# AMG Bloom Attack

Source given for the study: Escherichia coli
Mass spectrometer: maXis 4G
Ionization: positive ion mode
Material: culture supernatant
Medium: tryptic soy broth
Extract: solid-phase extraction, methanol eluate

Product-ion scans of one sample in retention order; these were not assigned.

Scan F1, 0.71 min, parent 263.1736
84.044:15 / 86.096:100 / 98.060:8 / 110.071:35 / 129.102:16 / 130.088:10 / 147.112:15 / 157.133:63 / 158.141:10 / 171.111:11 / 185.129:12 / 227.116:10 / 244.165:58 / 245.172:9

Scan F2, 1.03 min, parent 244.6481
85.081:20 / 86.094:28 / 109.073:24 / 115.053:35 / 120.080:100 / 129.106:49 / 130.085:38 / 147.076:30 / 147.107:51 / 153.102:24 / 154.071:24 / 165.094:43 / 217.134:75 / 229.111:24

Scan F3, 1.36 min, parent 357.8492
84.080:87 / 86.095:79 / 107.050:52 / 115.084:56 / 116.070:77 / 120.078:43 / 129.102:66 / 130.084:62 / 144.082:55 / 227.162:50 / 244.167:100 / 289.160:53 / 336.845:50 / 357.847:78

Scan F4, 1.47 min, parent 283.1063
81.070:14 / 84.083:17 / 110.072:13 / 111.075:9 / 114.102:10 / 156.080:9 / 180.093:11 / 199.016:9 / 219.110:18 / 226.006:9 / 236.169:7 / 242.023:10 / 281.143:15 / 283.110:100

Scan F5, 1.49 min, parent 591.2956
86.094:9 / 110.069:27 / 129.102:10 / 178.136:20 / 185.090:10 / 223.158:28 / 235.094:9 / 251.151:26 / 332.145:33 / 361.193:14 / 474.747:8 / 582.291:14 / 582.788:11 / 591.290:100

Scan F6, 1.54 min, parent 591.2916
84.079:13 / 110.070:40 / 129.099:12 / 157.096:10 / 178.135:31 / 223.156:67 / 244.130:11 / 251.148:13 / 332.145:49 / 333.150:18 / 424.718:27 / 431.212:12 / 474.252:15 / 591.293:100

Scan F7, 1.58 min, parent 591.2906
110.071:60 / 148.058:12 / 157.098:12 / 223.160:36 / 251.146:24 / 331.137:94 / 332.147:76 / 333.146:12 / 340.193:13 / 360.680:12 / 361.192:13 / 424.720:14 / 474.252:18 / 591.292:100

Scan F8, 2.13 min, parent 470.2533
110.070:4 / 123.091:10 / 147.077:7 / 151.086:19 / 153.137:5 / 171.092:6 / 181.131:36 / 199.089:19 / 209.127:12 / 227.083:26 / 244.128:100 / 245.126:11 / 268.167:3 / 452.252:5

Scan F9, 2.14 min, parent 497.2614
127.084:16 / 133.059:2 / 155.079:16 / 156.079:2 / 213.084:3 / 230.109:100 / 231.114:8 / 240.167:3 / 268.161:5 / 497.260:10

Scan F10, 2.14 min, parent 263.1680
84.078:10 / 86.094:50 / 87.099:8 / 101.106:5 / 116.068:45 / 120.079:100 / 126.049:5 / 130.085:5 / 147.109:11 / 157.130:55 / 185.124:15 / 213.118:5 / 244.161:33 / 245.165:7

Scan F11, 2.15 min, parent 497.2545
86.093:3 / 110.066:3 / 127.082:18 / 133.056:4 / 155.076:18 / 213.079:4 / 230.106:100 / 231.109:8 / 240.163:5 / 268.160:5 / 343.188:2 / 497.255:11

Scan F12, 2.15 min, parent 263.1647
84.077:27 / 86.093:78 / 87.097:9 / 116.067:87 / 120.076:100 / 121.073:8 / 129.095:13 / 130.083:19 / 147.106:12 / 157.126:44 / 171.104:8 / 226.148:11 / 243.158:8 / 244.161:54

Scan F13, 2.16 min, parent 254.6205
84.042:86 / 84.076:20 / 86.093:37 / 93.040:14 / 110.067:100 / 116.067:17 / 120.075:17 / 129.096:16 / 130.051:10 / 181.102:10 / 184.074:11 / 186.120:21 / 220.111:11 / 227.106:53

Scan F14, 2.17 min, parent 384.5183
84.040:25 / 86.092:21 / 101.066:33 / 110.066:93 / 155.085:36 / 183.140:24 / 217.108:50 / 259.123:30 / 266.112:45 / 286.163:41 / 296.147:26 / 315.137:57 / 363.159:100 / 363.661:38

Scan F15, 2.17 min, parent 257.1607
84.075:64 / 86.092:49 / 112.084:10 / 116.065:67 / 120.073:28 / 129.097:100 / 130.098:16 / 141.094:10 / 169.086:10 / 170.087:10 / 185.156:13 / 186.117:39 / 230.119:10 / 240.154:11

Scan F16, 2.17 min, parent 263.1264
84.041:5 / 86.091:14 / 103.047:12 / 110.063:8 / 114.100:4 / 116.065:70 / 117.063:5 / 120.074:100 / 121.079:10 / 147.107:6 / 157.128:9 / 192.076:7 / 244.154:7 / 263.130:22

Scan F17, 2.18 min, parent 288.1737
86.091:100 / 87.094:4 / 118.079:9 / 129.094:7 / 143.109:3 / 171.102:16 / 175.097:21 / 288.172:5

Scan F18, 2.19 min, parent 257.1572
84.076:32 / 86.091:43 / 110.065:19 / 116.047:15 / 116.065:49 / 120.074:16 / 129.094:100 / 130.077:12 / 157.098:13 / 165.108:13 / 186.112:29 / 213.089:21 / 230.111:11 / 234.114:13

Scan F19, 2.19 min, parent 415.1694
76.035:6 / 91.049:10 / 119.041:8 / 136.067:100 / 137.070:10 / 209.092:5 / 227.099:29 / 239.088:13 / 244.123:11 / 273.128:6 / 282.135:5 / 363.659:6 / 379.185:5 / 407.179:11

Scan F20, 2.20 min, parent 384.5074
84.038:31 / 86.090:27 / 101.063:29 / 110.063:100 / 155.081:35 / 183.135:29 / 197.115:29 / 217.101:34 / 259.116:22 / 266.104:42 / 286.154:87 / 315.129:45 / 363.150:92 / 363.650:33

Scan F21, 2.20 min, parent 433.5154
84.038:15 / 86.090:20 / 101.062:17 / 110.063:38 / 193.094:13 / 217.102:40 / 221.087:31 / 285.080:17 / 296.137:13 / 310.119:12 / 314.148:15 / 388.139:100 / 389.139:12 / 413.129:13

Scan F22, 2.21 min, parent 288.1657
86.088:100 / 87.092:6 / 118.075:8 / 129.091:9 / 143.105:5 / 157.082:3 / 171.097:21 / 175.092:27 / 176.094:2 / 288.165:6

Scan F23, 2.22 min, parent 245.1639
84.037:4 / 84.072:9 / 86.089:100 / 87.093:4 / 115.077:3 / 120.070:21 / 129.090:8 / 130.038:7 / 130.073:4 / 147.099:7 / 198.116:3 / 217.114:18 / 226.134:4 / 228.079:3

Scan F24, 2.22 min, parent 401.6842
84.072:34 / 129.089:16 / 130.036:12 / 136.061:25 / 147.061:29 / 181.115:7 / 227.079:17 / 233.105:6 / 244.104:100 / 245.105:12 / 261.096:10 / 281.168:7 / 299.177:23 / 396.219:11

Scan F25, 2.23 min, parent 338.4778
84.072:46 / 110.059:100 / 120.068:18 / 129.088:24 / 130.073:18 / 147.097:24 / 217.111:15 / 226.104:20 / 240.102:13 / 244.140:86 / 245.142:11 / 266.132:11 / 274.124:13 / 312.118:11

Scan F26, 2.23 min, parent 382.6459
84.035:22 / 84.071:23 / 102.044:20 / 110.060:20 / 129.090:14 / 130.072:13 / 147.097:18 / 167.064:42 / 185.073:19 / 195.056:38 / 196.040:34 / 217.110:21 / 244.140:100 / 259.048:29

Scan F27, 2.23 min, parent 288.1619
86.088:100 / 87.089:7 / 106.037:5 / 110.058:5 / 118.074:10 / 120.066:6 / 129.088:16 / 130.052:4 / 143.103:5 / 171.095:17 / 175.089:26 / 212.117:5 / 217.109:5 / 245.107:6

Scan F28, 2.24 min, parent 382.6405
84.034:17 / 84.071:16 / 102.043:18 / 110.058:23 / 147.095:13 / 167.062:36 / 185.070:14 / 195.054:25 / 196.038:31 / 217.107:22 / 244.137:100 / 245.139:13 / 259.044:24 / 363.134:16

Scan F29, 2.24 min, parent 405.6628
84.034:6 / 84.071:9 / 91.043:12 / 119.035:11 / 120.066:6 / 129.087:19 / 136.059:100 / 137.062:7 / 147.026:13 / 147.059:11 / 181.076:12 / 244.100:41 / 245.103:7 / 391.151:9

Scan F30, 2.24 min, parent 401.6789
84.070:45 / 86.086:14 / 91.042:11 / 119.035:13 / 129.087:37 / 130.034:13 / 136.059:86 / 147.029:10 / 147.059:38 / 227.075:15 / 244.101:100 / 299.173:22 / 338.807:17 / 396.215:10

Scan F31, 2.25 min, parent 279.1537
84.034:9 / 84.070:38 / 86.086:26 / 116.057:100 / 117.060:5 / 129.086:61 / 130.090:5 / 185.142:4 / 208.132:4 / 210.138:4 / 212.115:6 / 230.123:30 / 256.136:10 / 270.150:6

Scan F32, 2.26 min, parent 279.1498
84.032:5 / 84.069:33 / 85.072:4 / 86.085:24 / 116.055:100 / 117.059:6 / 129.085:61 / 183.125:6 / 185.140:5 / 208.132:5 / 212.110:5 / 230.120:30 / 256.132:9 / 270.147:4

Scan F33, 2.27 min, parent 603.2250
130.030:7 / 136.056:10 / 147.055:19 / 169.109:10 / 197.100:11 / 227.070:5 / 233.094:8 / 244.093:72 / 245.096:8 / 261.085:3 / 360.139:5 / 407.133:11 / 504.169:7 / 603.224:100

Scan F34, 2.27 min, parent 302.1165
84.032:50 / 86.084:12 / 116.053:10 / 130.031:61 / 136.055:66 / 147.055:30 / 169.109:33 / 197.099:100 / 198.100:11 / 215.097:22 / 227.070:25 / 233.093:37 / 244.094:67 / 261.084:30

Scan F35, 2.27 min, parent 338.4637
84.068:46 / 86.084:17 / 104.038:16 / 110.055:100 / 120.062:29 / 129.083:31 / 130.068:14 / 147.091:15 / 217.104:16 / 226.093:13 / 240.093:21 / 244.130:87 / 274.111:14 / 298.111:15

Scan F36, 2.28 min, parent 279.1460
84.032:11 / 84.068:36 / 86.083:23 / 110.056:7 / 116.054:100 / 120.062:9 / 129.083:70 / 130.068:10 / 197.138:8 / 210.136:7 / 212.114:6 / 230.117:24 / 256.128:13 / 270.141:9

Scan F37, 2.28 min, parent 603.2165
130.029:4 / 136.054:6 / 147.053:9 / 169.106:6 / 197.097:9 / 227.067:3 / 233.091:4 / 244.090:60 / 245.094:7 / 360.133:5 / 407.127:11 / 408.132:3 / 504.165:7 / 603.216:100

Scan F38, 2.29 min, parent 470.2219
86.082:29 / 127.066:10 / 130.029:10 / 147.053:31 / 169.106:21 / 183.120:36 / 211.111:39 / 260.118:13 / 302.123:24 / 324.176:12 / 339.185:15 / 357.157:48 / 367.177:12 / 470.222:100

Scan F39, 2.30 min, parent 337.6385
84.066:49 / 86.082:12 / 110.052:14 / 116.050:100 / 117.052:8 / 120.060:38 / 129.079:29 / 136.052:49 / 155.092:7 / 181.102:13 / 233.087:8 / 233.124:7 / 244.121:10 / 299.155:37

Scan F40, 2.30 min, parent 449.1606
84.027:5 / 86.081:10 / 110.052:16 / 116.049:6 / 120.059:7 / 129.079:5 / 136.052:5 / 143.093:8 / 217.082:5 / 266.080:5 / 278.103:7 / 279.085:100 / 280.086:11 / 296.113:7

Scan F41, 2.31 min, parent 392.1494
84.066:9 / 86.082:40 / 110.051:15 / 116.050:31 / 120.060:10 / 129.079:8 / 136.052:42 / 183.118:100 / 211.108:59 / 244.121:13 / 249.116:39 / 277.108:9 / 295.114:15 / 392.148:28

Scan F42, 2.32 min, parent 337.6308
84.028:5 / 84.065:8 / 116.048:15 / 130.024:14 / 136.050:17 / 143.091:67 / 147.048:17 / 171.081:16 / 227.060:13 / 233.085:19 / 244.084:100 / 245.086:11 / 261.073:13 / 268.115:5

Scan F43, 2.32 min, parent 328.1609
84.066:3 / 86.080:8 / 104.031:3 / 129.078:3 / 136.051:6 / 169.101:10 / 185.130:9 / 197.092:11 / 213.121:4 / 229.111:100 / 230.115:6 / 231.126:3 / 244.117:3 / 328.161:18

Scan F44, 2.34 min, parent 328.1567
84.064:3 / 86.079:5 / 119.026:3 / 136.048:12 / 139.094:6 / 169.100:8 / 183.112:3 / 185.128:6 / 195.076:6 / 197.089:9 / 229.108:100 / 230.112:9 / 244.114:3 / 328.157:17

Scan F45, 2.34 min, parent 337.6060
84.026:6 / 115.062:3 / 130.021:12 / 136.046:8 / 143.087:67 / 144.091:5 / 147.044:18 / 171.076:15 / 227.054:12 / 233.078:21 / 244.076:100 / 245.079:10 / 261.067:14 / 268.108:3

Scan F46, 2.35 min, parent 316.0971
84.025:15 / 104.030:18 / 112.063:15 / 120.054:12 / 129.073:17 / 130.022:13 / 183.085:16 / 188.054:15 / 200.107:17 / 213.043:12 / 227.062:10 / 229.105:35 / 255.055:10 / 272.076:100

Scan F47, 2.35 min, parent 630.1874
84.062:4 / 120.054:8 / 129.074:23 / 130.021:8 / 147.045:21 / 222.076:4 / 227.056:6 / 240.082:7 / 244.076:65 / 245.079:9 / 369.112:6 / 387.119:5 / 391.113:7 / 630.187:100

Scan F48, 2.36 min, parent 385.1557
86.076:6 / 127.057:12 / 155.046:14 / 169.094:4 / 171.073:4 / 215.090:100 / 216.092:10 / 268.104:5 / 272.098:44 / 273.101:5 / 339.161:3 / 385.156:10

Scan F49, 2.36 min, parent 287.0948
112.061:15 / 113.043:5 / 116.044:100 / 117.046:6 / 120.053:15 / 127.057:13 / 142.065:27 / 155.047:6 / 157.074:5 / 169.070:16 / 186.092:20 / 197.057:9 / 214.081:68 / 215.085:6

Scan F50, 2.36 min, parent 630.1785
84.061:4 / 120.053:6 / 129.072:16 / 130.020:6 / 147.042:15 / 222.074:3 / 227.051:4 / 240.079:6 / 244.073:59 / 245.076:8 / 369.106:4 / 387.114:4 / 391.108:8 / 630.179:100

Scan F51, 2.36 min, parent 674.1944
130.019:6 / 136.044:4 / 143.085:5 / 147.043:19 / 227.050:5 / 233.075:13 / 244.073:100 / 245.075:12 / 261.063:7 / 268.104:6 / 431.128:4 / 504.129:71 / 505.131:19 / 674.193:18

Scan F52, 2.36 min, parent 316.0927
84.025:18 / 84.062:12 / 86.077:13 / 102.031:10 / 104.029:19 / 112.060:16 / 120.053:10 / 129.072:23 / 130.019:14 / 183.081:12 / 188.050:19 / 200.106:24 / 229.102:30 / 272.073:100

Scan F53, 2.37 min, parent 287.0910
112.060:13 / 113.043:5 / 116.042:100 / 120.052:14 / 127.055:10 / 142.063:39 / 155.044:10 / 156.055:5 / 157.070:6 / 169.067:12 / 186.090:22 / 197.054:7 / 214.078:68 / 215.079:6

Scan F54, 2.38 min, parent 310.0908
84.060:15 / 104.027:76 / 106.023:4 / 116.041:6 / 120.051:19 / 129.071:14 / 130.055:9 / 147.077:18 / 217.080:16 / 226.100:10 / 244.106:100 / 245.073:11 / 245.107:9 / 286.096:8

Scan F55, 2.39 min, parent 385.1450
86.074:4 / 127.053:10 / 155.041:13 / 169.090:4 / 171.069:3 / 215.084:100 / 216.087:9 / 268.097:4 / 272.090:36 / 273.094:4 / 339.152:3 / 385.145:8

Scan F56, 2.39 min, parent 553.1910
86.075:5 / 120.049:6 / 130.016:8 / 136.041:6 / 147.038:20 / 183.102:12 / 211.089:15 / 227.045:4 / 244.066:100 / 245.052:25 / 310.132:6 / 343.109:6 / 440.137:4 / 553.191:68

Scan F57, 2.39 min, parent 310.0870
84.059:19 / 104.026:71 / 116.040:8 / 120.049:18 / 129.069:15 / 130.053:13 / 147.075:16 / 199.065:4 / 217.078:20 / 226.095:9 / 244.103:100 / 245.068:10 / 245.086:10 / 286.093:7

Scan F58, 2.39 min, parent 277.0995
84.022:45 / 86.074:91 / 115.058:14 / 120.050:13 / 130.017:60 / 136.041:13 / 147.037:19 / 169.090:25 / 183.102:33 / 197.076:17 / 211.089:100 / 212.093:8 / 227.043:31 / 244.067:65

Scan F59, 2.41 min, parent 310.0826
84.058:20 / 86.073:9 / 104.024:75 / 116.040:21 / 120.048:24 / 129.067:12 / 130.051:10 / 147.074:12 / 217.074:17 / 226.094:10 / 238.067:10 / 244.099:100 / 245.062:12 / 245.103:10

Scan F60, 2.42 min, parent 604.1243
116.038:13 / 136.036:36 / 169.085:29 / 197.072:16 / 227.037:19 / 233.062:19 / 245.044:6 / 261.048:18 / 326.081:7 / 360.089:14 / 441.109:9 / 489.096:35 / 490.096:13 / 604.125:100
